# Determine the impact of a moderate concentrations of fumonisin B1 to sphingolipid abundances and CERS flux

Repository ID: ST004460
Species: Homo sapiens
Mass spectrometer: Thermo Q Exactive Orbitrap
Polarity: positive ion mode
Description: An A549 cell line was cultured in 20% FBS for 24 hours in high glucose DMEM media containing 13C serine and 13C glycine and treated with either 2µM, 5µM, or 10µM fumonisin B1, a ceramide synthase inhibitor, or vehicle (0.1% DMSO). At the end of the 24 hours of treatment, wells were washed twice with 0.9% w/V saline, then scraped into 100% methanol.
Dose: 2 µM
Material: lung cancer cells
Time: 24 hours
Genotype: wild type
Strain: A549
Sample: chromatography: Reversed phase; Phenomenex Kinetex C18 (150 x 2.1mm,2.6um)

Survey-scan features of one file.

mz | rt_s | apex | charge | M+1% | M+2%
1530.147 | 702 | 4.3e6 | 1 | 84 | 43
1574.115 | 702 | 3.2e6 | 1 | 104 | 72
709.554 | 703 | 1.1e7 | 1 | 40 | 10
704.523 | 703 | 3.6e6 | 1 | 46 | -
1512.101 | 703 | 2.5e6 | 1 | 101 | 89
698.512 | 703 | 2.2e6 | 1 | 45 | -
766.538 | 703 | 9.0e7 | 1 | 53 | 45
625.519 | 703 | 1.4e7 | 1 | 46 | 9
792.590 | 703 | 8.5e6 | 1 | 48 | -
858.601 | 703 | 6.5e6 | 1 | 42 | 15
788.520 | 703 | 4.0e6 | 1 | 49 | -
1550.113 | 703 | 2.9e6 | 1 | 95 | 82
568.535 | 703 | 2.8e6 | 1 | 28 | -
1532.067 | 703 | 2.5e6 | 1 | 103 | -
607.391 | 703 | 2.3e6 | 1 | 46 | -
845.601 | 704 | 2.1e6 | 1 | 81 | -
601.519 | 704 | 3.2e6 | 1 | 54 | 18
742.538 | 705 | 1.8e7 | 1 | 47 | 26
716.559 | 705 | 2.9e7 | 1 | 45 | -
674.512 | 705 | 1.1e7 | 1 | 34 | 11
736.529 | 705 | 2.4e6 | 1 | 46 | -
784.585 | 706 | 2.0e8 | 1 | 50 | 13
1484.920 | 706 | 7.4e6 | 1 | 72 | 78
731.606 | 706 | 3.4e7 | 1 | 48 | 41
832.264 | 706 | 4.6e6 | 1 | 29 | -
849.290 | 706 | 2.3e6 | 1 | 33 | -
856.583 | 706 | 2.3e6 | 1 | 46 | -
790.574 | 707 | 1.3e7 | 1 | 53 | -
794.567 | 707 | 4.6e6 | 1 | 53 | -
740.556 | 707 | 3.5e6 | 1 | 39 | -
820.585 | 707 | 3.2e6 | - | - | -
772.585 | 707 | 1.0e8 | 1 | 47 | 11
1194.818 | 707 | 8.2e6 | 1 | 73 | 29
1518.147 | 708 | 9.0e6 | 1 | 95 | -
520.509 | 708 | 2.6e6 | - | - | -
1480.132 | 708 | 2.6e6 | 1 | 73 | 37
756.551 | 709 | 2.2e7 | 1 | 48 | -
1506.148 | 709 | 5.9e6 | 1 | 86 | 45
1500.096 | 709 | 2.6e6 | 1 | 106 | -
734.570 | 709 | 6.4e8 | 1 | 46 | 12
730.539 | 709 | 6.4e6 | 1 | 44 | -
718.575 | 710 | 7.8e7 | 1 | 45 | -
1468.132 | 710 | 2.5e7 | 1 | 89 | 43
1482.091 | 710 | 7.5e6 | 1 | 108 | -
748.527 | 710 | 6.4e7 | 1 | 48 | 19
1452.137 | 710 | 6.4e6 | 1 | 82 | 33
607.508 | 710 | 2.8e6 | 1 | 51 | -
796.585 | 711 | 1.5e7 | 1 | 49 | 13
1568.160 | 711 | 4.5e6 | 1 | 86 | -
1500.141 | 711 | 3.5e6 | 1 | 82 | 70
770.510 | 711 | 2.3e6 | 1 | 55 | -
821.602 | 711 | 2.1e6 | - | - | -
834.601 | 711 | 5.8e7 | 1 | 52 | 14
766.574 | 711 | 5.7e7 | 1 | 53 | -
792.590 | 711 | 1.7e7 | 1 | 56 | 14
665.583 | 711 | 4.8e6 | 1 | 45 | 12
692.522 | 711 | 2.8e6 | 1 | 42 | 49
766.678 | 712 | 1.1e7 | 1 | 52 | 13
754.538 | 712 | 4.8e6 | 1 | 49 | -
1485.955 | 712 | 3.8e6 | 1 | 90 | 78
1472.048 | 712 | 3.8e6 | 1 | 94 | 73
704.559 | 712 | 3.7e6 | 1 | 46 | -
846.279 | 712 | 3.0e6 | - | - | -
742.574 | 712 | 1.2e7 | 1 | 47 | -
1458.090 | 712 | 9.2e6 | 1 | 104 | 56
1468.926 | 712 | 3.7e6 | 1 | 75 | 88
1526.157 | 712 | 2.8e6 | 1 | 112 | -
746.510 | 713 | 5.9e6 | 1 | 50 | -
816.590 | 713 | 3.5e6 | 1 | 47 | -
1478.154 | 713 | 2.7e6 | 1 | 96 | 37
724.528 | 713 | 2.2e8 | 1 | 48 | 19
1448.049 | 713 | 1.5e7 | 1 | 85 | 56
1494.148 | 713 | 1.5e7 | 1 | 103 | 50
583.508 | 713 | 1.3e7 | 1 | 52 | 9
610.184 | 713 | 1.2e7 | 1 | 53 | 30
706.574 | 713 | 4.9e6 | 1 | 37 | -
1508.105 | 713 | 4.8e6 | 1 | 97 | -
1594.179 | 713 | 3.9e6 | 1 | 96 | 66
364.261 | 713 | 2.0e6 | - | - | -
768.589 | 714 | 5.5e7 | 1 | 42 | 11
1528.169 | 714 | 8.3e6 | 1 | 92 | 45
1544.162 | 714 | 7.3e6 | 1 | 88 | -
1484.106 | 714 | 5.9e7 | 1 | 102 | 54
700.528 | 714 | 6.2e6 | 1 | 48 | -
822.601 | 714 | 4.2e6 | 1 | 55 | 19
1504.168 | 714 | 3.7e6 | 1 | 81 | -
1532.159 | 714 | 3.2e6 | 1 | 88 | -
1864.900 | 714 | 2.2e6 | - | - | -
744.591 | 715 | 2.0e7 | 1 | 53 | 15
553.568 | 715 | 9.2e6 | 1 | 40 | -
1536.623 | 715 | 6.7e6 | 1 | 56 | 26
1534.120 | 715 | 3.7e6 | 1 | 111 | -
1461.106 | 715 | 3.5e6 | 1 | 59 | 38
1882.428 | 715 | 2.0e6 | 2 | 119 | -
571.579 | 715 | 5.1e6 | 1 | 37 | -
798.540 | 715 | 4.4e6 | 1 | 62 | 19
1901.456 | 715 | 3.0e6 | - | - | -
760.585 | 716 | 2.6e9 | 1 | 48 | 13
760.304 | 716 | 3.4e8 | 1 | 29 | 4
1520.163 | 716 | 2.5e8 | 1 | 93 | 45
777.327 | 716 | 1.2e8 | 1 | 31 | 6
820.359 | 716 | 1.2e7 | 1 | 36 | 8
1519.597 | 716 | 8.7e6 | 1 | 75 | 24
1488.122 | 716 | 5.5e6 | 1 | 49 | -
774.542 | 716 | 7.7e6 | 1 | 40 | 27
1553.174 | 716 | 2.5e6 | - | - | -
782.567 | 717 | 5.0e7 | 1 | 44 | 3
782.283 | 717 | 6.4e6 | 1 | 31 | -
1542.145 | 717 | 3.3e6 | - | - | -
1531.656 | 717 | 2.9e6 | 1 | 41 | -
1442.058 | 717 | 2.4e6 | 1 | 80 | 73
1478.116 | 717 | 2.4e7 | 1 | 112 | 72
1570.178 | 717 | 7.2e6 | 1 | 100 | -
818.606 | 717 | 6.2e6 | 1 | 42 | -
730.574 | 717 | 3.5e6 | - | - | -
1552.170 | 718 | 2.7e6 | - | - | -
718.538 | 718 | 7.1e7 | 1 | 46 | 38
1510.122 | 718 | 1.8e7 | 1 | 105 | 61
577.519 | 718 | 1.7e7 | 1 | 45 | 8
860.616 | 718 | 9.9e6 | 1 | 47 | 15
1508.162 | 718 | 3.7e6 | 1 | 68 | 42
740.521 | 718 | 2.7e6 | 1 | 45 | 36
748.585 | 719 | 2.1e7 | 1 | 48 | 12
1468.075 | 719 | 3.4e6 | 1 | 83 | 79
750.544 | 720 | 7.6e7 | 1 | 49 | 22
609.524 | 720 | 4.1e6 | 1 | 42 | -
735.628 | 720 | 3.2e6 | 1 | 42 | -
1500.078 | 720 | 2.1e6 | 1 | 72 | -
1554.185 | 720 | 4.4e6 | 1 | 71 | 51
772.524 | 720 | 2.5e6 | - | - | -
1533.612 | 720 | 2.4e6 | 1 | 66 | -
794.605 | 721 | 5.0e7 | 1 | 49 | 12
732.591 | 721 | 9.0e6 | 1 | 47 | 13
550.629 | 721 | 8.1e6 | 1 | 49 | 13
1563.210 | 721 | 2.3e6 | 1 | 113 | 54
733.622 | 721 | 2.2e6 | - | - | -
774.318 | 721 | 1.5e8 | 1 | 33 | 6
1546.179 | 721 | 3.7e7 | 1 | 99 | 50
791.343 | 721 | 2.7e7 | 1 | 35 | 8
1536.138 | 721 | 7.1e6 | 1 | 87 | 62
1507.142 | 721 | 4.0e6 | - | - | -
796.299 | 721 | 3.9e6 | 1 | 38 | -
1547.628 | 721 | 2.9e6 | 1 | 74 | 35
780.590 | 721 | 2.3e6 | - | - | -
688.528 | 721 | 2.1e6 | 1 | 58 | -
1580.202 | 722 | 2.7e6 | 1 | 107 | 59
834.374 | 722 | 2.2e6 | 1 | 35 | -
803.632 | 722 | 5.2e7 | 1 | 49 | 14
790.612 | 722 | 3.4e6 | 1 | 29 | -
802.626 | 722 | 2.1e6 | - | - | -
1572.195 | 723 | 3.9e7 | 1 | 100 | 51
834.601 | 723 | 3.8e7 | 1 | 54 | -
1504.132 | 723 | 8.3e6 | 1 | 99 | 76
1589.227 | 723 | 4.1e6 | 1 | 123 | 59
824.556 | 723 | 2.4e6 | 1 | 59 | -
786.601 | 723 | 9.2e8 | 1 | 49 | 13
808.583 | 723 | 2.7e7 | 1 | 51 | -
798.600 | 723 | 9.2e6 | 1 | 49 | 20
752.560 | 723 | 2.4e6 | 1 | 77 | -
744.554 | 724 | 1.3e8 | 1 | 48 | 27
603.535 | 724 | 2.5e7 | 1 | 42 | 10
1530.147 | 724 | 1.8e7 | 1 | 97 | 65
1488.100 | 724 | 5.9e6 | 1 | 87 | 84
792.554 | 724 | 1.4e7 | 1 | 56 | 62
766.536 | 724 | 4.5e6 | 1 | 50 | -
1621.199 | 724 | 3.7e6 | 1 | 86 | 65
651.534 | 724 | 2.6e6 | 1 | 49 | -
1596.195 | 725 | 1.4e7 | 1 | 102 | 54
1560.195 | 725 | 2.5e6 | 1 | 88 | -
1494.090 | 725 | 2.4e6 | 1 | 92 | 87
810.601 | 726 | 2.0e8 | 1 | 51 | -
832.583 | 726 | 5.5e6 | 1 | 46 | -
1512.097 | 726 | 5.4e6 | 1 | 108 | -
1535.182 | 726 | 2.0e6 | - | - | -
1514.107 | 726 | 9.3e6 | 1 | 67 | 42
1554.146 | 726 | 9.3e6 | 1 | 108 | -
1620.195 | 726 | 3.4e6 | - | - | -
1578.146 | 727 | 3.6e6 | 1 | 117 | -
1528.128 | 727 | 2.5e6 | 1 | 128 | -
768.554 | 727 | 1.5e8 | 1 | 53 | 106
627.535 | 727 | 3.8e7 | 1 | 43 | 11
1536.098 | 727 | 6.9e6 | 1 | 108 | -
790.535 | 727 | 4.4e6 | 1 | 55 | -
1520.099 | 727 | 3.0e6 | 1 | 71 | 46
1538.107 | 728 | 1.6e7 | 1 | 90 | 76
1582.163 | 728 | 2.1e6 | 1 | 41 | -
1518.088 | 728 | 2.1e6 | 1 | 94 | -
718.575 | 728 | 4.4e7 | 1 | 44 | -
758.606 | 728 | 3.1e6 | 1 | 42 | -
738.544 | 729 | 1.1e7 | 1 | 43 | 20
792.540 | 729 | 3.8e6 | 1 | 33 | -
537.536 | 729 | 9.4e6 | 1 | 34 | -
824.617 | 729 | 4.7e6 | 1 | 53 | 22
676.528 | 729 | 2.6e6 | 1 | 45 | 15
494.566 | 729 | 2.1e6 | 1 | 35 | -
1506.184 | 730 | 2.3e6 | 1 | 66 | -
720.591 | 731 | 7.5e7 | 1 | 45 | 11
742.573 | 731 | 3.7e6 | 1 | 36 | -
836.617 | 732 | 5.9e7 | 1 | 53 | 15
794.570 | 732 | 1.3e7 | 1 | 54 | -
858.599 | 732 | 2.4e6 | 1 | 65 | -
782.606 | 732 | 2.3e6 | 1 | 42 | 19
774.601 | 733 | 1.3e8 | 1 | 48 | 12
779.632 | 733 | 1.1e8 | 1 | 47 | 11
737.586 | 733 | 1.8e7 | 1 | 46 | 11
738.625 | 733 | 9.2e6 | 1 | 44 | 16
796.580 | 733 | 8.0e6 | 1 | 46 | 8
778.626 | 733 | 4.2e6 | - | - | -
726.544 | 733 | 2.1e7 | 1 | 43 | 13
732.554 | 733 | 1.3e7 | 1 | 44 | 26
596.566 | 733 | 3.9e6 | 1 | 44 | -
591.535 | 733 | 2.8e6 | 1 | 45 | -
809.654 | 734 | 2.8e6 | 1 | 46 | 72
744.591 | 735 | 9.0e7 | 1 | 45 | -
829.648 | 735 | 3.4e7 | 1 | 52 | 17
702.544 | 735 | 9.9e7 | 1 | 43 | 13
561.524 | 735 | 6.2e6 | 1 | 49 | 10
766.573 | 735 | 5.1e6 | 1 | 39 | -
1404.081 | 735 | 3.4e6 | 1 | 99 | 61
540.504 | 736 | 8.5e6 | 1 | 35 | 7
860.296 | 736 | 1.1e8 | 1 | 33 | 5
877.322 | 736 | 5.4e7 | 1 | 33 | 6
575.541 | 736 | 5.6e6 | 1 | 43 | 13
920.353 | 736 | 3.7e6 | 1 | 44 | 10
1736.612 | 736 | 3.4e6 | 1 | 78 | 32
862.632 | 737 | 1.7e7 | 1 | 51 | 18
882.277 | 737 | 7.4e6 | 1 | 35 | 8
1719.586 | 737 | 3.1e6 | 1 | 73 | 28
1448.142 | 737 | 2.9e6 | 1 | 82 | 49
746.606 | 737 | 2.7e8 | 1 | 46 | 11
768.588 | 737 | 1.7e7 | 1 | 45 | -
764.640 | 737 | 1.0e7 | 1 | 42 | 14
1492.205 | 737 | 2.9e6 | 1 | 71 | 47
822.598 | 738 | 2.3e6 | 1 | 53 | -
812.617 | 739 | 9.1e7 | 1 | 52 | 14
800.617 | 739 | 4.0e7 | 1 | 50 | 14
684.203 | 739 | 1.7e7 | 1 | 56 | 35
758.570 | 739 | 7.3e6 | 1 | 49 | -
704.560 | 739 | 3.7e6 | 1 | 46 | -
732.591 | 739 | 2.2e6 | 1 | 49 | -
770.570 | 739 | 1.3e7 | 1 | 55 | -
818.606 | 739 | 6.1e6 | 1 | 57 | -
776.559 | 740 | 3.3e7 | 1 | 51 | -
770.606 | 740 | 2.7e7 | 1 | 43 | -
759.638 | 740 | 9.8e6 | 1 | 51 | 55
798.541 | 740 | 2.4e6 | 1 | 49 | -
728.559 | 742 | 2.6e7 | 1 | 44 | 17
874.311 | 742 | 2.4e7 | 1 | 33 | 6
891.338 | 742 | 7.8e6 | 1 | 39 | 7
720.555 | 742 | 4.6e6 | 1 | 50 | 44
734.606 | 742 | 2.9e6 | 1 | 51 | -
740.559 | 742 | 2.1e6 | 1 | 49 | -
762.601 | 742 | 2.0e8 | 1 | 47 | 13
784.583 | 742 | 1.0e7 | 1 | 52 | -
495.266 | 742 | 6.2e6 | 1 | 27 | -
663.454 | 743 | 4.1e8 | 1 | 47 | 11
680.480 | 743 | 6.7e7 | 1 | 47 | 11
1342.928 | 743 | 5.6e7 | 1 | 91 | 39
607.391 | 743 | 3.2e7 | 1 | 41 | 8
685.435 | 743 | 9.8e6 | 1 | 39 | 10
551.329 | 743 | 8.8e6 | 1 | 43 | 8
723.512 | 743 | 4.1e6 | 1 | 56 | -
1425.048 | 743 | 3.5e6 | 1 | 85 | 44
1347.883 | 743 | 3.0e6 | 1 | 78 | 43
2005.376 | 743 | 2.1e6 | 1 | 116 | 102
439.203 | 743 | 2.3e6 | 1 | 27 | -
1480.112 | 743 | 2.1e6 | 1 | 85 | 63
794.710 | 744 | 3.1e7 | 1 | 46 | 11
794.606 | 744 | 2.2e7 | 1 | 53 | -
888.648 | 744 | 6.7e6 | 1 | 57 | 21
1514.153 | 744 | 6.4e6 | 1 | 88 | 46
752.559 | 744 | 1.7e8 | 1 | 49 | 22
772.622 | 744 | 4.8e7 | 1 | 47 | 10
785.654 | 744 | 1.7e7 | 1 | 48 | 43
1504.112 | 744 | 8.1e6 | 1 | 108 | 68
820.622 | 744 | 6.1e6 | 1 | 65 | -
774.541 | 745 | 9.0e6 | 1 | 45 | 8
611.540 | 745 | 8.3e6 | 1 | 45 | 12
863.664 | 745 | 3.0e6 | 1 | 60 | 22
838.632 | 746 | 2.3e7 | 1 | 53 | 15
922.786 | 746 | 7.9e6 | 1 | 67 | -
1194.887 | 746 | 2.4e6 | 1 | 73 | 44
581.600 | 746 | 1.2e7 | 1 | 39 | 7
515.413 | 746 | 8.4e6 | 1 | 27 | 4
599.610 | 746 | 6.4e6 | 1 | 37 | 7
537.395 | 746 | 2.2e6 | 1 | 37 | -
532.440 | 747 | 7.6e6 | 1 | 31 | 6
1540.169 | 747 | 5.6e6 | 1 | 103 | 68
788.334 | 747 | 4.4e6 | 1 | 37 | -
796.621 | 747 | 2.5e7 | 1 | 52 | 15
770.571 | 747 | 1.7e7 | 1 | 50 | 73
1498.120 | 747 | 3.7e6 | 1 | 89 | 94
629.551 | 747 | 3.4e6 | 1 | 43 | -
1550.210 | 747 | 2.3e6 | 1 | 94 | 43
756.582 | 748 | 3.2e6 | 1 | 34 | -
826.632 | 748 | 3.1e6 | 1 | 58 | 17
1558.173 | 748 | 2.5e6 | 1 | 85 | 73
788.617 | 749 | 6.2e8 | 1 | 50 | 14
605.551 | 749 | 3.1e7 | 1 | 41 | 9
746.570 | 749 | 1.3e8 | 1 | 48 | 48
810.599 | 749 | 3.0e7 | 1 | 46 | -
1576.227 | 749 | 2.5e7 | 1 | 100 | 51
1534.179 | 749 | 1.4e7 | 1 | 95 | 80
826.572 | 749 | 2.7e6 | - | - | -
778.576 | 750 | 1.0e7 | 1 | 49 | 23
1492.132 | 750 | 5.9e6 | 1 | 107 | -
792.628 | 750 | 2.4e6 | 1 | 14 | -
770.559 | 750 | 2.2e6 | - | - | -
796.585 | 751 | 5.7e6 | 1 | 56 | 51
716.559 | 751 | 3.4e6 | 1 | 54 | -
758.606 | 752 | 3.1e6 | 1 | 52 | -
811.669 | 753 | 4.0e7 | 1 | 53 | 51
776.617 | 753 | 4.6e6 | 1 | 51 | 15
584.525 | 753 | 2.4e6 | 1 | 41 | -
549.488 | 754 | 3.3e6 | 1 | 44 | 8
833.651 | 754 | 3.2e6 | 1 | 49 | -
822.637 | 754 | 5.0e6 | 1 | 53 | -
780.592 | 754 | 2.1e6 | 1 | 58 | -
772.586 | 755 | 1.6e7 | 1 | 53 | -
631.566 | 755 | 3.1e6 | 1 | 41 | 10
814.633 | 755 | 1.2e8 | 1 | 50 | 14
760.622 | 755 | 4.9e6 | 1 | 49 | 11
836.615 | 756 | 1.2e7 | 1 | 49 | -
864.649 | 757 | 8.7e6 | 1 | 58 | 17
960.290 | 757 | 4.5e6 | 1 | 34 | 8
977.317 | 757 | 3.9e6 | 1 | 36 | 8
754.576 | 758 | 1.8e7 | 1 | 47 | 18
803.665 | 758 | 6.6e6 | 1 | 55 | 80
773.654 | 759 | 3.4e6 | 1 | 47 | 29
776.558 | 759 | 2.4e6 | 1 | 50 | -
799.670 | 761 | 1.4e7 | 1 | 48 | 57
831.687 | 761 | 3.9e6 | 1 | 43 | -
782.652 | 761 | 2.5e6 | 1 | 54 | 81
704.560 | 762 | 4.4e6 | 1 | 43 | 21
804.592 | 762 | 2.1e6 | 1 | 49 | 23
798.639 | 763 | 4.5e6 | 1 | 45 | -
890.665 | 766 | 5.1e6 | 1 | 55 | 17
770.605 | 766 | 2.3e6 | 1 | 49 | -
565.567 | 767 | 2.1e7 | 1 | 39 | 8
748.623 | 767 | 2.0e7 | 1 | 47 | 11
587.549 | 767 | 3.2e6 | 1 | 40 | -
802.633 | 767 | 1.1e7 | 1 | 50 | 13
829.680 | 768 | 7.9e6 | 1 | 50 | -
758.223 | 768 | 1.6e7 | 1 | 75 | 54
589.556 | 768 | 2.8e6 | 1 | 33 | 6
730.576 | 769 | 3.5e7 | 1 | 47 | 18
840.649 | 769 | 1.3e7 | 1 | 56 | 16
522.598 | 769 | 3.0e6 | 1 | 39 | 9
848.771 | 769 | 4.9e6 | 1 | 62 | -
772.623 | 770 | 2.1e7 | 1 | 47 | -
794.605 | 770 | 2.6e6 | 1 | 41 | -
780.591 | 770 | 8.7e6 | 1 | 49 | 21
826.677 | 770 | 2.2e6 | - | - | -
603.573 | 771 | 1.7e7 | 1 | 39 | 7
332.321 | 771 | 3.4e6 | 1 | 21 | -
316.290 | 771 | 2.0e6 | 1 | 20 | -
568.535 | 771 | 2.0e7 | 1 | 40 | 8
608.528 | 771 | 8.8e6 | 1 | 36 | 6
828.649 | 772 | 4.0e6 | 1 | 49 | 16
798.602 | 773 | 3.0e6 | 1 | 67 | 58
732.591 | 773 | 2.1e6 | 1 | 46 | 26
774.638 | 774 | 2.9e7 | 1 | 49 | 13
809.652 | 775 | 8.7e6 | 1 | 53 | 83
756.591 | 775 | 2.3e6 | - | - | -
787.670 | 776 | 6.6e7 | 1 | 59 | 91
817.680 | 776 | 2.7e6 | 1 | 64 | 95
812.690 | 776 | 2.2e6 | - | - | -
866.664 | 777 | 7.4e6 | 1 | 54 | 18
790.633 | 779 | 9.4e6 | 1 | 48 | 13
813.686 | 779 | 2.0e8 | 1 | 61 | 95
822.741 | 779 | 3.7e7 | 1 | 52 | 13
835.667 | 779 | 2.2e7 | 1 | 56 | 88
844.723 | 779 | 3.7e6 | 1 | 56 | -
1628.370 | 779 | 2.6e6 | 1 | 97 | 85
848.653 | 780 | 2.6e6 | 1 | 66 | -
609.631 | 782 | 2.6e7 | 1 | 43 | 9
627.642 | 782 | 1.4e7 | 1 | 42 | 8
551.504 | 783 | 9.8e6 | 1 | 35 | 7
586.541 | 783 | 6.1e6 | 1 | 38 | 8
649.624 | 783 | 5.1e6 | 1 | 43 | 10
591.496 | 783 | 2.7e6 | 1 | 38 | 12
774.602 | 784 | 5.0e6 | 1 | 48 | 44
824.653 | 785 | 2.9e6 | 1 | 59 | 15
838.631 | 786 | 3.4e6 | 1 | 50 | -
816.649 | 787 | 2.5e7 | 1 | 52 | 13
898.787 | 789 | 4.1e6 | 1 | 63 | 21
839.701 | 790 | 3.7e6 | 1 | 64 | 87
800.618 | 791 | 2.3e6 | 1 | 54 | -
577.520 | 791 | 1.5e7 | 1 | 40 | 9
612.557 | 791 | 1.2e7 | 1 | 42 | 8
617.512 | 791 | 7.8e6 | 1 | 37 | 8
339.290 | 791 | 2.2e6 | 1 | 22 | -
791.692 | 792 | 6.5e6 | 1 | 41 | 9
790.689 | 792 | 3.2e6 | - | - | -
842.664 | 793 | 1.4e7 | 1 | 54 | 15
782.607 | 795 | 3.1e6 | 1 | 50 | 21
823.667 | 796 | 2.2e6 | 1 | 56 | 90
817.707 | 796 | 1.5e7 | 1 | 42 | 11
801.686 | 797 | 1.6e7 | 1 | 61 | 90
831.698 | 798 | 1.8e7 | 1 | 50 | 78
